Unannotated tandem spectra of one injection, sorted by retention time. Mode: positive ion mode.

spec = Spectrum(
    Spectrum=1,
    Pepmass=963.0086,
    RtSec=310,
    ms2=[(268.992,50),(433.003,100),(434.004,25),(514.978,50),(514.991,75),(515.004,50),(515.032,25),(590.965,25),(597.006,75),(597.034,25),(618.948,25),(619.004,25),(619.029,25),(678.976,50),(679.020,25),(679.045,25),(688.021,50),(760.994,25),(761.048,25),(782.951,25),(783.014,50),(783.046,25)]
)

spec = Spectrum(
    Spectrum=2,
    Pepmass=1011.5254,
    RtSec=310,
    ms2=[(186.995,27),(268.996,85),(351.007,27),(432.997,79),(515.013,100),(515.032,97),(516.034,27),(596.993,45),(606.043,27),(678.983,36),(679.009,27),(679.053,27),(688.002,36),(760.990,27),(761.013,55),(761.040,27),(769.994,36),(843.046,45),(851.972,45),(852.001,62),(852.038,49),(934.021,86)]
)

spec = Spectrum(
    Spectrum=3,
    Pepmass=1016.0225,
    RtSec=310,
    ms2=[(433.003,3),(515.004,4),(524.007,12),(606.005,31),(688.017,100),(770.014,61),(852.026,69),(934.046,18),(1016.011,3)]
)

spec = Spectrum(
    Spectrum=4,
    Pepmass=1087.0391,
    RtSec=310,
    ms2=[(268.989,34),(433.009,84),(514.985,34),(515.052,34),(516.012,34),(597.041,34),(687.995,34),(761.006,34),(761.029,34),(840.962,34),(841.040,34),(843.022,34),(922.926,67),(922.973,100),(925.028,34),(934.033,34),(943.048,34),(967.002,34),(1004.898,34),(1004.942,67),(1004.969,67),(1007.019,34)]
)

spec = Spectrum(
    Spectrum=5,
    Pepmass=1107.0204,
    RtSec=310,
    ms2=[(268.992,40),(432.991,13),(433.009,13),(514.994,26),(515.016,26),(515.042,13),(530.959,13),(596.965,13),(599.017,13),(614.976,26),(615.039,13),(680.016,13),(681.021,13),(696.944,13),(779.005,40),(779.052,53),(860.999,76),(861.024,100),(942.949,26),(943.013,79),(1024.994,53),(1025.025,40)]
)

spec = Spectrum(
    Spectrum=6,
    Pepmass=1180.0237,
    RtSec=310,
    ms2=[(433.009,6),(514.991,8),(515.023,6),(524.000,6),(596.996,8),(605.998,6),(606.015,6),(679.038,8),(688.006,14),(688.039,6),(761.013,6),(770.018,15),(770.037,11),(843.013,8),(852.034,100),(934.042,57),(1016.052,89),(1097.960,8),(1098.012,23),(1098.040,40),(1098.123,8),(1180.016,17)]
)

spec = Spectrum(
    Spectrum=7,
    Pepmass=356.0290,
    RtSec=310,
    ms2=[(62.978,7),(62.983,4),(143.997,4),(162.014,29),(184.004,11),(184.010,4),(192.033,100),(214.013,4)]
)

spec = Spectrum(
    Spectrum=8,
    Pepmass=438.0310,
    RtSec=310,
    ms2=[(162.004,11),(162.011,8),(184.006,5),(192.023,100),(214.009,5),(266.002,11),(274.014,11),(274.035,20),(296.006,5)]
)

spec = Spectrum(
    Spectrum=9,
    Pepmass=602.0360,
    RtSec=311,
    ms2=[(104.992,8),(186.986,5),(192.027,44),(214.003,5),(266.002,8),(268.996,11),(273.995,5),(274.028,100),(296.008,11),(348.007,11),(348.025,5),(356.032,90),(360.005,5),(378.027,14),(430.011,14),(430.034,5),(438.009,5),(460.012,5),(524.004,5)]
)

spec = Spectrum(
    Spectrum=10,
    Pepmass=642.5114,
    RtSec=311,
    ms2=[(186.988,25),(192.025,25),(268.916,25),(268.992,100),(277.980,25),(278.003,25),(356.043,50),(359.981,25),(360.010,75),(433.009,25),(441.994,50),(442.009,25),(523.965,25),(524.004,50),(524.023,50),(606.012,25)]
)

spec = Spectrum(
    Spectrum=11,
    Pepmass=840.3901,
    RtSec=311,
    ms2=[(104.994,11),(104.997,6),(186.993,17),(268.156,6),(268.999,100),(269.838,6),(351.010,38),(433.006,89),(508.997,6),(514.991,22),(515.045,11),(532.997,6),(698.001,6),(761.037,6)]
)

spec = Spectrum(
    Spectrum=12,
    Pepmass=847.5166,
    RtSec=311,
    ms2=[(186.986,26),(268.982,39),(269.005,100),(433.012,86),(434.004,26),(442.003,26),(460.009,39),(514.997,65),(515.042,26),(516.983,26),(518.031,26),(520.035,39),(520.055,39),(524.000,26),(542.018,52),(597.003,26),(606.019,52),(606.046,39),(679.013,39),(687.999,52),(770.006,65),(770.037,39)]
)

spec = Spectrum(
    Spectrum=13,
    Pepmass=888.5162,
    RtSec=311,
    ms2=[(186.991,16),(268.987,79),(350.983,16),(351.012,32),(433.018,100),(434.021,16),(441.976,16),(515.016,97),(516.018,32),(523.994,32),(524.020,16),(596.989,32),(605.967,16),(606.019,32),(606.043,32),(679.005,32),(679.023,32),(687.991,32),(688.017,64),(770.014,48),(770.037,32),(852.042,79)]
)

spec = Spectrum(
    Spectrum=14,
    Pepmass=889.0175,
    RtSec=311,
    ms2=[(186.986,15),(268.994,59),(269.010,59),(350.989,29),(432.980,44),(433.006,59),(434.013,29),(514.988,59),(515.010,100),(515.032,44),(516.044,29),(523.994,29),(606.008,29),(606.039,29),(688.010,29),(688.032,29),(689.038,29),(770.022,44),(851.993,29),(852.022,29),(852.046,29),(853.035,29)]
)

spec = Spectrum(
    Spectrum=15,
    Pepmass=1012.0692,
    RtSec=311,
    ms2=[(269.001,34),(350.986,26),(433.006,73),(515.013,100),(516.022,26),(520.051,26),(597.013,60),(602.043,34),(602.064,26),(624.032,26),(678.972,34),(679.002,56),(679.038,61),(705.995,26),(706.043,26),(758.008,26),(761.002,92),(761.025,42),(761.044,26),(788.028,59),(848.019,34),(870.036,69)]
)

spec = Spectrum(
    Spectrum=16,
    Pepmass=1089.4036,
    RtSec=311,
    ms2=[(269.001,15),(350.999,4),(432.997,29),(515.010,100),(516.009,7),(597.013,48),(597.996,3),(679.020,60),(680.009,6),(761.025,87),(762.014,5),(843.022,100),(844.021,10),(925.032,39),(926.033,8),(1007.019,21),(1008.054,8)]
)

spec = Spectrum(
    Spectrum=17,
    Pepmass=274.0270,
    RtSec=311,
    ms2=[(62.982,39),(144.007,26),(144.016,13),(162.020,100),(192.019,26),(192.031,52),(192.048,26)]
)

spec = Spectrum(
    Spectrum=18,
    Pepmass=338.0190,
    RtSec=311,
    ms2=[(104.989,13),(174.016,100),(195.998,85)]
)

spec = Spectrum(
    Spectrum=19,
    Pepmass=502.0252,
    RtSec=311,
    ms2=[(104.991,8),(174.010,34),(186.993,8),(195.994,29),(256.011,19),(268.994,6),(278.003,100),(338.013,20),(359.989,13)]
)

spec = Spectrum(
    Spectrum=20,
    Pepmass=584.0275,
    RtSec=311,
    ms2=[(104.989,4),(174.018,7),(186.999,9),(195.996,10),(256.015,11),(268.996,22),(277.999,100),(324.034,4),(325.024,4),(338.029,49),(359.999,71),(420.014,4),(420.031,4),(441.997,58),(524.013,4)]
)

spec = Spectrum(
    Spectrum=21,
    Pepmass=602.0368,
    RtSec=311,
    ms2=[(162.009,4),(186.989,6),(192.017,24),(265.988,4),(266.002,6),(268.994,8),(274.028,100),(296.003,11),(296.025,8),(347.988,6),(348.028,4),(356.038,73),(378.016,8),(430.008,12),(430.029,4),(438.015,6),(438.044,8),(459.988,4),(460.009,6),(460.036,6),(511.991,6)]
)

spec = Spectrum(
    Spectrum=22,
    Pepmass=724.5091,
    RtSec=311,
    ms2=[(104.987,25),(186.984,25),(268.160,25),(269.005,100),(432.994,50),(433.021,25),(441.970,25),(442.006,25),(515.013,25),(523.975,25),(524.004,50),(524.023,25),(605.977,25),(687.980,25),(688.013,25)]
)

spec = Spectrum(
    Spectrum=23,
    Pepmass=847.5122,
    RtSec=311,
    ms2=[(268.982,60),(350.996,60),(356.043,40),(432.997,100),(434.027,40),(438.041,40),(460.024,40),(515.026,40),(518.019,40),(520.032,60),(542.015,40),(542.054,40),(594.019,40),(596.999,40),(602.030,40),(602.050,60),(605.998,40),(606.043,40),(624.004,40),(624.046,60),(687.995,60),(688.032,60)]
)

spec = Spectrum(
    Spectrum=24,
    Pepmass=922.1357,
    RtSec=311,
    ms2=[(104.988,50),(269.001,100),(432.997,100),(508.972,50),(509.007,50),(511.988,50),(515.004,50),(516.002,50),(590.992,100),(678.994,50),(757.973,50),(758.004,50)]
)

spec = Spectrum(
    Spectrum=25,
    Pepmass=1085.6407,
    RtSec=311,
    ms2=[(268.996,50),(432.980,100),(432.997,50),(514.975,50),(515.001,100),(515.026,100),(597.020,50),(599.017,50),(678.976,50),(760.990,50),(761.021,50),(839.989,50),(842.993,50),(851.989,50),(922.009,100),(922.056,100),(924.989,50),(1003.967,100),(1004.007,50),(1007.019,50),(1007.059,50),(1008.049,50)]
)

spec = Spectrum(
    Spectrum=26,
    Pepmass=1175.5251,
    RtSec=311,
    ms2=[(433.003,12),(514.981,12),(515.004,31),(515.032,18),(597.020,18),(597.044,12),(679.020,38),(760.994,24),(761.033,31),(843.018,75),(843.050,100),(924.981,30),(924.998,18),(925.054,18),(933.999,12),(1007.019,44),(1016.011,12),(1016.029,12),(1088.969,12),(1089.029,12),(1097.993,12),(1098.021,12)]
)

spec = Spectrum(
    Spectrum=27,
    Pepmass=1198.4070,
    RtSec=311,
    ms2=[(268.987,11),(269.012,25),(350.986,11),(433.003,28),(515.020,100),(596.989,31),(597.030,30),(679.034,54),(760.978,15),(761.006,40),(762.025,15),(843.001,59),(844.013,11),(844.038,15),(925.011,42),(925.041,41),(926.033,11),(926.067,11),(1007.015,66),(1008.049,19),(1089.052,39),(1171.040,28)]
)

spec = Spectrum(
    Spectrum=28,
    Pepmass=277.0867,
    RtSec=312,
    ms2=[(277.083,100)]
)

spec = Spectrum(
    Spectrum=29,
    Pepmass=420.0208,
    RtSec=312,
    ms2=[(104.995,25),(174.016,73),(186.995,25),(195.992,100),(256.004,17),(277.987,33),(278.008,79)]
)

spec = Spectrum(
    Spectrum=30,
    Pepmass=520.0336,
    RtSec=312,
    ms2=[(162.018,5),(187.001,5),(192.021,100),(214.007,5),(265.990,5),(274.025,55),(296.013,5),(356.013,8),(356.035,13)]
)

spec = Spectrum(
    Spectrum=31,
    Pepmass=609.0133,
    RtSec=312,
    ms2=[(104.992,100),(128.952,6),(186.995,54),(269.001,55),(292.958,44),(293.973,4),(374.976,19),(432.991,4),(456.973,53),(457.021,4),(457.962,4),(538.967,48),(538.989,35),(539.025,4)]
)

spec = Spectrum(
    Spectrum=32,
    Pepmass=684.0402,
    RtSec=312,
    ms2=[(186.993,15),(192.007,8),(192.015,23),(269.003,23),(274.030,72),(347.996,15),(356.032,100),(378.021,15),(430.008,23),(438.032,39),(438.053,15),(438.059,15),(460.018,31),(511.994,15),(512.016,15),(512.048,15),(514.997,15),(520.006,15),(520.019,15),(520.054,15),(542.005,15),(542.031,15)]
)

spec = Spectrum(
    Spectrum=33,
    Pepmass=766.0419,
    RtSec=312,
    ms2=[(192.027,15),(268.982,15),(269.008,22),(274.030,22),(274.046,15),(356.013,63),(378.016,15),(433.012,15),(438.035,68),(438.059,22),(438.076,15),(460.006,22),(460.030,15),(511.994,15),(512.035,22),(514.994,15),(520.038,100),(542.011,63),(542.051,22),(602.026,22),(602.046,15),(624.024,15)]
)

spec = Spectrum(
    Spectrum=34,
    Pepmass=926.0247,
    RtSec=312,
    ms2=[(268.998,23),(269.997,4),(350.993,4),(433.009,47),(434.009,30),(515.003,100),(516.015,91),(517.002,3),(597.016,34),(598.012,77),(679.019,18),(680.019,35),(761.009,8),(761.040,7),(762.029,15),(843.037,4),(844.017,8)]
)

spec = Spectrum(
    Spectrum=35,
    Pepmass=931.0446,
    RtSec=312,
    ms2=[(186.989,15),(268.996,31),(432.994,46),(433.020,15),(434.018,31),(438.032,31),(515.006,100),(515.029,61),(516.005,76),(516.018,31),(543.010,31),(543.029,31),(596.982,46),(597.006,46),(598.016,31),(598.043,61),(603.060,46),(679.001,31),(679.997,46),(680.019,31),(707.025,31),(844.037,31)]
)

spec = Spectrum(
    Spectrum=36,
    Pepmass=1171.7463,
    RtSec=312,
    ms2=[(268.994,14),(433.006,18),(433.995,3),(515.006,50),(516.011,11),(596.999,18),(598.012,8),(679.023,39),(680.019,20),(761.009,26),(762.040,20),(843.029,81),(844.025,100),(845.017,4),(925.031,32),(926.019,44),(1007.027,38),(1008.031,67),(1008.990,4),(1009.053,4),(1089.028,15),(1090.026,15)]
)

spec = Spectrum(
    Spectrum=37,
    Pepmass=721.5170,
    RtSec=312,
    ms2=[(104.998,13),(186.997,42),(188.001,9),(268.183,9),(269.017,100),(270.009,40),(271.000,17),(271.026,9),(350.999,13),(352.000,9),(353.010,13),(433.014,54),(433.983,9),(434.012,44),(434.033,31),(434.996,17),(435.023,27),(515.022,36),(515.048,17),(516.037,22),(516.998,22),(517.030,13)]
)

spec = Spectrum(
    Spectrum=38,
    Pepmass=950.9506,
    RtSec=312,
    ms2=[(186.989,14),(269.003,14),(271.007,14),(539.969,27),(620.953,27),(620.991,27),(621.983,27),(622.968,68),(622.999,99),(702.984,41),(703.950,27),(703.976,55),(704.934,27),(704.975,68),(705.005,54),(784.985,41),(786.009,41),(786.947,27),(786.998,100),(787.029,54),(868.987,41),(869.045,27)]
)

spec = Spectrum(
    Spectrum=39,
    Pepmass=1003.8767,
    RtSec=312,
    ms2=[(432.979,33),(515.003,67),(515.022,67),(515.048,33),(675.983,33),(676.013,33),(678.972,33),(678.997,33),(680.012,33),(758.011,67),(758.062,33),(836.961,33),(839.964,33),(839.992,67),(840.025,100),(840.065,67),(922.004,33),(922.059,67),(922.076,33),(925.040,33),(1001.043,33)]
)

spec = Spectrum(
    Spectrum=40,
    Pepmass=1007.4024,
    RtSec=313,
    ms2=[(268.998,9),(433.006,26),(515.006,100),(597.013,26),(679.016,66),(761.020,21),(843.025,29),(925.031,4)]
)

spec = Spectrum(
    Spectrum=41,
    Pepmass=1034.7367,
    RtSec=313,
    ms2=[(186.993,10),(268.994,47),(270.006,8),(350.996,9),(351.012,12),(432.997,55),(515.010,100),(516.002,15),(516.024,16),(597.009,40),(598.033,12),(679.001,40),(679.997,7),(680.023,11),(760.997,35),(762.033,10),(843.013,51),(844.041,15),(925.018,27),(926.036,10),(1007.058,26),(1008.044,11)]
)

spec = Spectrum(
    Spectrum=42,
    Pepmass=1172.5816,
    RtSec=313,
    ms2=[(269.001,22),(433.012,31),(514.997,68),(516.002,40),(596.989,23),(679.005,37),(680.019,50),(681.024,29),(761.017,32),(761.990,29),(763.026,20),(843.029,77),(844.037,94),(845.021,100),(924.980,21),(925.065,31),(926.062,45),(927.037,38),(1007.045,30),(1008.026,45),(1009.026,93),(1091.033,18)]
)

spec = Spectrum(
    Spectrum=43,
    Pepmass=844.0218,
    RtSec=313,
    ms2=[(186.999,4),(269.000,26),(270.004,7),(350.999,7),(352.005,4),(433.003,47),(434.012,36),(515.009,71),(516.011,100),(597.012,7),(598.015,11),(680.012,5)]
)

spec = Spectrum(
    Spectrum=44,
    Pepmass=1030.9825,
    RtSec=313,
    ms2=[(269.010,4),(538.970,6),(538.989,6),(620.956,11),(702.965,32),(784.977,73),(866.983,100),(948.968,38),(1030.989,6)]
)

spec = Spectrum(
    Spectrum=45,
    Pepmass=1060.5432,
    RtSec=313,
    ms2=[(268.991,55),(433.011,82),(434.009,19),(515.003,100),(516.011,63),(597.002,53),(598.019,25),(679.012,63),(679.990,15),(761.032,29),(762.017,25),(784.977,22),(843.000,25),(843.992,22),(844.033,31),(867.000,24),(868.001,13),(948.968,43),(949.981,21),(1030.989,47),(1031.057,14),(1032.005,27)]
)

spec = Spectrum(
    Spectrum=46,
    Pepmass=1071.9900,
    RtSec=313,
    ms2=[(187.003,12),(268.998,100),(351.001,23),(433.014,69),(434.006,12),(515.016,59),(538.970,12),(596.999,12),(679.004,12),(702.954,12),(785.000,23),(825.992,23),(826.040,18),(866.979,38),(907.985,23),(908.019,18),(948.994,44),(949.020,23),(989.998,18),(1030.944,23),(1030.994,30),(1031.025,18)]
)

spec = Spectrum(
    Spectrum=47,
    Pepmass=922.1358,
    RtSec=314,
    ms2=[(268.980,50),(292.957,100),(344.975,50),(374.962,50),(432.991,100),(433.014,50),(456.967,100),(508.956,50),(508.994,50),(514.971,50),(515.000,100),(515.019,50),(515.038,100),(538.966,100),(593.984,50),(596.995,50),(597.019,50),(597.040,50),(620.942,50),(673.002,100),(676.034,100),(678.986,50)]
)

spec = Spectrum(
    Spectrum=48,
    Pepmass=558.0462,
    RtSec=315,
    ms2=[(104.994,10),(105.992,3),(148.033,100),(186.991,10),(187.005,22),(187.988,6),(188.999,10),(189.010,6),(229.994,3),(230.045,13),(230.054,3),(269.001,42),(269.035,3),(269.988,3),(270.002,22),(271.005,19),(271.021,3),(271.998,6),(273.012,3),(312.053,62),(351.007,6),(433.023,10)]
)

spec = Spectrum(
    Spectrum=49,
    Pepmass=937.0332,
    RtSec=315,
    ms2=[(104.997,3),(186.997,15),(268.998,96),(351.004,21),(433.003,96),(434.012,7),(515.010,100),(515.986,4),(516.024,8),(538.970,7),(597.009,24),(597.068,3),(620.984,8),(679.023,13),(702.966,11),(703.014,5),(703.942,3),(761.005,5),(761.044,3),(784.973,32),(866.992,34),(867.993,6)]
)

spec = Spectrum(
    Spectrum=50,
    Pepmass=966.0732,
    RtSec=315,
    ms2=[(268.998,22),(351.001,5),(433.006,45),(515.006,100),(516.005,5),(597.006,36),(679.019,40),(761.020,29),(762.017,3),(843.029,40),(844.029,3),(925.031,16)]
)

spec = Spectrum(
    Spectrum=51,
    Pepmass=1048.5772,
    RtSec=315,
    ms2=[(268.996,21),(351.009,5),(433.009,43),(434.009,10),(515.013,100),(516.005,24),(596.999,33),(598.002,13),(679.005,45),(680.012,21),(761.028,35),(762.025,19),(843.021,54),(844.029,32),(845.025,4),(925.036,29),(926.032,20),(1007.009,25),(1008.031,21)]
)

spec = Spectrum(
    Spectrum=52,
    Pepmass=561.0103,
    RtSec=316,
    ms2=[(142.973,5),(150.999,100),(172.981,14),(172.996,8),(186.989,11),(233.011,14),(233.049,44),(254.982,34),(255.024,5),(268.989,14),(269.019,5),(315.007,86),(315.056,11),(336.988,39),(337.035,8),(418.986,11),(419.052,5)]
)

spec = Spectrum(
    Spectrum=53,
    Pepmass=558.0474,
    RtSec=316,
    ms2=[(104.991,9),(148.035,88),(186.995,25),(188.005,4),(189.001,6),(230.039,18),(269.001,28),(270.006,10),(271.009,8),(312.046,100),(433.006,4)]
)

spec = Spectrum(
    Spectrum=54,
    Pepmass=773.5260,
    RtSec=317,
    ms2=[(104.991,18),(186.993,38),(269.003,100),(270.002,20),(292.955,7),(350.996,8),(374.959,3),(433.009,24),(434.000,8),(456.967,9),(514.997,5),(516.018,4),(538.966,14),(539.982,7),(540.001,5),(620.960,14),(621.958,8),(702.980,19),(703.998,16)]
)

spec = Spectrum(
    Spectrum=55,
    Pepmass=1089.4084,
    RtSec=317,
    ms2=[(268.998,16),(351.004,4),(433.006,38),(515.006,100),(516.015,6),(597.016,62),(598.029,3),(679.012,69),(680.015,6),(761.016,92),(762.013,7),(843.025,91),(844.021,11),(925.023,39),(926.006,7),(1007.031,21),(1008.026,8)]
)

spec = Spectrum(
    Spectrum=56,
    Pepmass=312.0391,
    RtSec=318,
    ms2=[(104.998,4),(106.993,4),(148.035,100),(241.294,4),(242.098,4),(243.906,4),(244.184,7),(244.861,4),(245.779,7),(246.068,4)]
)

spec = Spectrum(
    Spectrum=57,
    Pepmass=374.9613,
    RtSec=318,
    ms2=[(128.951,100)]
)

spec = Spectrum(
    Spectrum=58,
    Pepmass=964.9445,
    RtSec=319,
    ms2=[(268.989,50),(432.994,100),(433.023,75),(472.987,50),(515.010,75),(515.042,50),(538.967,50),(620.981,50),(636.935,75),(636.970,75),(637.020,50),(637.044,50),(658.034,50),(702.955,50),(702.985,75),(718.908,50),(718.965,100),(719.010,100),(741.019,50),(784.961,75),(785.013,50),(800.928,75)]
)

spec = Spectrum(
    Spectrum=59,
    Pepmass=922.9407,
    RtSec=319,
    ms2=[(268.985,8),(269.001,25),(269.012,25),(269.986,8),(432.995,25),(433.012,16),(512.911,16),(512.946,16),(514.978,16),(515.010,25),(594.907,25),(594.938,33),(595.006,16),(676.869,16),(676.927,100),(677.011,16),(758.891,33),(758.926,74),(758.964,91),(840.967,82),(841.036,16),(922.931,16)]
)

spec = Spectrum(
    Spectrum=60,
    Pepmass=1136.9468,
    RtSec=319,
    ms2=[(269.001,11),(515.013,11),(516.003,8),(597.006,8),(678.980,8),(679.046,8),(726.942,15),(761.010,8),(761.025,11),(762.026,8),(808.934,15),(808.970,11),(842.981,8),(843.042,11),(890.918,41),(891.006,15),(925.032,8),(972.853,11),(972.936,100),(1006.962,8),(1054.970,83),(1136.943,54)]
)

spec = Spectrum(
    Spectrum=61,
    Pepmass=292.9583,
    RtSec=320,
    ms2=[(84.966,5),(128.956,100)]
)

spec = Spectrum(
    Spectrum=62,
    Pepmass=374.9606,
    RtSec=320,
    ms2=[(128.952,100)]
)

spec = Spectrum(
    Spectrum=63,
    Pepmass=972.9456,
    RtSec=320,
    ms2=[(269.001,25),(398.925,16),(433.003,16),(433.021,16),(514.994,16),(538.997,16),(620.985,16),(644.907,25),(644.940,25),(644.965,16),(702.967,16),(726.881,16),(726.919,100),(726.949,72),(726.968,33),(808.926,51),(808.994,33),(890.872,16),(890.927,41),(890.973,53),(891.015,16),(972.958,33)]
)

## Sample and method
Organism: Homo sapiens
Instrument: ABI Sciex 6600 TripleTOF
This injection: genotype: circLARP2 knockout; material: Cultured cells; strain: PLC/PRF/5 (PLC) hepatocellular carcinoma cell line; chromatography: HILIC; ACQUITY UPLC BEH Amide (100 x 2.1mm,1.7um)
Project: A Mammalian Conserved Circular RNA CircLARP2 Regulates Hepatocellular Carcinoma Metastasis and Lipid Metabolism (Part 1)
